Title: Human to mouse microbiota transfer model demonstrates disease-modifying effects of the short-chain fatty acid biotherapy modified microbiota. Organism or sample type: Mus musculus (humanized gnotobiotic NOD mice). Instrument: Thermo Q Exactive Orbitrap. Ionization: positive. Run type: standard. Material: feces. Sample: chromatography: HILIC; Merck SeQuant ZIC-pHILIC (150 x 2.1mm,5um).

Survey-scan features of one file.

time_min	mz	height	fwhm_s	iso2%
9.17	153.055	3.4e6	13	-
9.26	294.074	3.0e6	27	-
9.26	136.062	1.1e6	15	-
9.26	262.048	6.4e5	27	-
9.27	373.234	1.6e7	138	-
9.32	374.237	3.2e6	142	-
9.54	141.114	3.2e6	358	-
9.62	349.265	1.2e6	139	-
9.62	167.054	8.1e5	14	-
9.67	166.050	9.3e6	15	-
9.80	178.087	8.8e6	46	1
9.80	104.071	1.6e6	147	-
9.80	176.071	8.5e5	39	-
9.80	260.076	7.2e5	18	-
9.83	196.097	1.7e7	47	-
9.99	104.071	1.8e6	13	-
9.99	240.025	1.1e6	14	-
10.01	234.017	6.8e5	13	-
10.01	357.112	6.6e5	53	-
10.02	121.029	6.0e7	13	-
10.02	218.043	7.7e6	13	1
10.02	250.051	1.7e6	20	14
10.02	276.102	1.2e6	15	-
10.04	196.061	5.7e7	14	1
10.04	134.060	7.0e5	15	-
10.05	97.991	8.0e5	137	-
10.05	244.111	6.6e5	14	-
10.13	190.108	7.3e5	221	-
10.19	137.046	7.1e5	12	-
10.24	125.024	1.1e6	12	-
10.24	160.061	9.1e5	10	-
10.37	194.068	4.1e6	18	-
10.37	232.024	1.6e6	20	-
10.37	227.678	8.4e5	60	-
10.40	216.050	2.5e6	20	-
10.43	171.113	3.9e6	396	-
10.43	85.028	6.1e5	5	-
10.53	204.108	2.1e6	12	-
10.53	130.050	1.6e6	15	-
10.53	204.092	1.6e6	10	-
10.54	104.071	2.0e6	59	-
10.56	204.123	2.7e8	13	1
10.58	85.029	1.4e6	13	-
10.59	204.097	1.1e6	16	-
10.61	239.107	2.0e6	15	-
10.66	193.142	2.6e6	40	-
10.66	276.728	1.7e6	197	-
10.66	204.087	7.9e5	5	-
10.70	192.139	1.9e7	42	-
10.83	334.089	1.6e7	14	9
10.83	290.100	8.7e5	13	-
10.88	152.057	9.2e5	16	-
10.88	268.104	6.9e5	15	-
10.97	148.061	5.0e6	25	-
10.99	154.084	1.1e6	14	-
11.00	132.102	6.8e7	14	-
11.00	106.050	1.1e6	19	-
11.02	118.086	2.3e6	14	-
11.04	115.076	1.3e6	15	-
11.10	391.111	2.1e7	15	10
11.15	204.124	4.8e6	4	-
11.15	195.989	2.0e6	4	-
11.15	193.988	7.6e5	9	-
11.15	168.070	7.3e5	7	-
11.23	176.979	1.6e6	13	-
11.23	192.009	6.6e5	15	-
11.24	198.003	3.7e7	15	18
11.24	139.050	2.1e7	13	-
11.24	196.004	1.8e7	15	-
11.24	180.977	7.3e6	15	18
11.24	194.006	6.8e6	15	-
11.24	178.977	3.9e6	15	-
11.26	195.007	5.4e6	15	-
11.26	177.980	1.2e6	15	-
11.26	151.998	9.9e5	15	-
11.37	150.059	4.9e6	14	5
11.38	133.032	1.0e6	13	-
11.40	104.071	2.3e6	24	-
11.45	138.033	7.8e5	7	-
11.49	138.055	2.8e8	13	-
11.53	138.046	2.4e6	12	-
11.54	127.073	1.7e6	17	-
11.54	138.070	1.3e6	9	-
11.56	138.073	2.0e6	8	-
11.56	138.034	1.1e6	7	-
11.57	138.037	1.5e6	11	-
11.57	138.076	8.8e5	13	-
11.59	260.076	1.1e6	13	-
11.61	238.094	8.5e5	16	-
11.65	155.054	2.2e6	14	-
11.65	133.072	7.0e5	13	-
11.68	97.991	1.1e6	45	-
11.86	164.092	9.2e5	20	-
11.89	198.124	1.7e6	14	-
11.89	153.041	8.1e5	14	-
11.91	234.078	8.0e6	71	-
11.91	214.101	6.8e5	215	-
11.95	213.099	6.5e6	270	-
11.97	173.043	2.2e7	25	1
11.97	104.071	2.3e6	38	-
